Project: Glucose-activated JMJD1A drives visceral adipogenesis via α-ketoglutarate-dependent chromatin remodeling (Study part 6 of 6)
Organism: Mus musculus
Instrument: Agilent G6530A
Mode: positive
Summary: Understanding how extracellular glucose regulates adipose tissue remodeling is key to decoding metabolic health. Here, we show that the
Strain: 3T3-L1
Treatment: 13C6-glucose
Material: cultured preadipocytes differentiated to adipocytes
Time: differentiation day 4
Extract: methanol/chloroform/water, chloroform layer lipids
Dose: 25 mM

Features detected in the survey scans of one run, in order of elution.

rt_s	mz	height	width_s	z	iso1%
641	255.231	2.9e2	3	-	-
642	1479.108	3.3e2	15	-	-
642	101.060	3.1e2	9	-	-
642	448.286	2.6e2	5	-	-
642	796.608	6.2e2	12	1	26
642	127.082	2.5e2	15	-	-
643	313.331	2.2e2	7	-	-
644	745.606	7.0e2	13	-	-
644	280.160	2.6e2	13	-	-
645	783.621	2.3e2	9	-	-
645	124.093	2.2e2	8	-	-
646	780.565	6.2e2	13	-	-
646	577.517	6.1e2	10	1	36
646	111.091	3.1e2	15	-	-
646	1560.152	2.8e2	8	-	-
646	282.279	2.5e2	13	-	-
646	819.606	4.9e2	21	-	-
646	366.369	4.7e2	5	-	-
646	1478.103	4.4e2	15	-	-
646	1560.133	2.7e2	18	1	93
647	756.585	5.4e2	11	-	-
647	1492.076	4.1e2	9	1	90
647	174.128	3.3e2	19	-	-
647	109.101	3.2e2	23	-	-
647	308.289	2.7e2	6	-	-
648	163.134	2.6e2	8	-	-
648	812.692	2.3e2	3	-	-
648	496.438	2.3e2	7	-	-
648	495.440	5.7e2	8	1	40
648	225.134	3.6e2	25	-	-
648	226.199	2.4e2	6	-	-
649	281.210	2.2e2	11	-	-
650	116.108	3.3e2	5	-	-
650	735.566	2.9e2	11	-	-
650	1536.130	5.3e2	14	-	-
650	570.475	4.4e2	13	-	-
651	822.627	2.7e2	9	-	-
652	207.158	3.5e2	12	-	-
652	237.180	3.5e2	5	-	-
652	101.063	2.4e2	9	-	-
